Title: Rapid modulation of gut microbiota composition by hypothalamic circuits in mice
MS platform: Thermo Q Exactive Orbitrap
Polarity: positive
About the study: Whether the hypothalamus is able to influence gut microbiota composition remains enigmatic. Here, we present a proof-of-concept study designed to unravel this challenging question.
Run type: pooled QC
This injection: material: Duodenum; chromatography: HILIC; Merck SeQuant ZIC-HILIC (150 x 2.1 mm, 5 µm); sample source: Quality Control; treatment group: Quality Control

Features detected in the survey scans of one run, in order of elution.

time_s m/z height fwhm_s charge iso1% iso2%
1749 144.065 1.0e5 160 - - -
1749 256.263 6.3e4 54 - - -
1749 786.600 5.7e4 83 1 51 -
1752 76.039 4.4e5 45 - - -
1755 117.066 3.8e4 51 - - -
1758 84.057 1.0e6 134 - - -
1758 102.091 1.0e6 48 1 7 -
1758 60.045 7.8e5 86 - - -
1758 67.042 3.7e5 155 - - -
1758 66.034 1.9e5 35 - - -
1761 116.071 1.5e6 42 - - -
1761 105.042 1.4e6 45 - - -
1761 165.077 9.9e5 446 - - -
1761 83.063 7.9e5 29 - - -
1761 72.081 7.3e5 121 - - -
1761 79.990 3.7e5 16 - - -
1761 195.088 5.0e4 208 - - -
1761 220.977 4.4e4 90 - - -
1761 182.092 4.2e4 179 - - -
1765 83.081 3.7e5 61 - - -
1768 88.039 7.2e5 61 - - -
1768 108.068 6.3e5 32 - - -
1768 137.046 6.1e5 64 - - -
1768 83.040 2.6e5 16 - - -
1774 105.042 9.9e5 16 - - -
1774 60.081 2.6e5 45 - - -
1774 83.080 7.8e4 29 - - -
1777 116.071 1.3e6 16 - - -
1784 96.064 3.9e5 16 - - -
1787 105.042 9.1e5 10 - - -
1797 72.081 5.5e5 13 - - -
1800 66.034 1.8e5 58 - - -
1800 81.042 1.1e5 48 - - -
1803 116.071 1.4e6 22 - - -
1803 74.096 8.2e5 52 - - -
1803 108.068 6.1e5 29 - - -
1803 96.064 4.1e5 26 1 3 -
1806 88.076 5.7e5 81 - - -
1810 105.042 1.1e6 29 - - -
1810 76.039 4.2e5 35 - - -
1810 79.990 4.2e5 45 - - -
1810 114.062 6.2e4 74 - - -
1810 95.064 5.8e4 139 - - -
1810 114.071 4.5e4 16 - - -
1823 83.055 6.7e4 13 - - -
1823 82.053 6.6e4 16 - - -
1826 96.064 4.0e5 26 - - -
1826 76.039 3.4e5 20 - - -
1829 114.071 3.9e4 20 - - -
1839 137.046 5.5e5 77 - - -
1839 83.040 1.6e5 55 - - -
1839 84.044 8.1e4 58 - - -
1842 108.068 6.0e5 23 - - -
1842 94.053 4.7e5 16 - - -
1842 84.057 4.6e5 75 - - -
1842 82.053 7.2e4 23 - - -
1842 114.070 4.8e4 107 - - -
1845 116.071 1.5e6 32 - - -
1845 84.081 1.3e6 35 - - -
1845 130.159 8.8e5 68 - - -
1845 74.096 8.5e5 61 - - -
1845 72.081 6.6e5 103 - - -
1845 123.055 4.8e5 39 - - -
1845 76.039 4.0e5 13 - - -
1845 83.058 4.0e5 45 - - -
1845 66.034 1.8e5 39 - - -
1849 60.045 3.4e5 87 - - -
1849 104.071 3.3e5 42 - - -
1849 81.042 1.1e5 39 - - -
1855 62.060 2.1e5 58 - - -
1855 82.053 7.9e4 10 - - -
1858 108.068 6.2e5 19 - - -
1858 60.081 2.8e5 62 - - -
1858 108.057 7.9e4 81 - - -
1865 96.057 4.7e4 39 - - -
1868 94.053 4.3e5 35 - - -
1871 104.107 7.5e5 16 1 7 -
1871 82.048 6.8e5 16 - - -
1874 82.053 7.7e4 32 - - -
1878 83.063 3.7e5 39 - - -
1884 114.062 4.2e4 35 - - -
1887 84.081 1.2e6 19 - - -
1887 83.080 1.3e5 29 - - -
1890 116.071 1.4e6 39 - - -
1890 108.068 6.5e5 35 - - -
1890 88.076 5.2e5 32 - - -
1894 60.081 2.7e5 29 - - -
1894 83.040 1.7e5 74 - - -
1903 61.040 2.4e5 23 - - -
1903 83.081 1.5e5 23 - - -
1907 84.081 1.3e6 19 - - -
1907 130.159 1.1e6 39 - - -
1907 88.039 9.3e5 139 - - -
1907 123.055 4.5e5 42 - - -
1910 146.980 1.1e6 158 - - -
1910 105.042 8.7e5 16 - - -
1910 88.076 5.0e5 16 - - -
1910 94.053 4.5e5 45 - - -
1910 79.990 4.0e5 107 - - -
1910 104.071 3.5e5 65 - - -
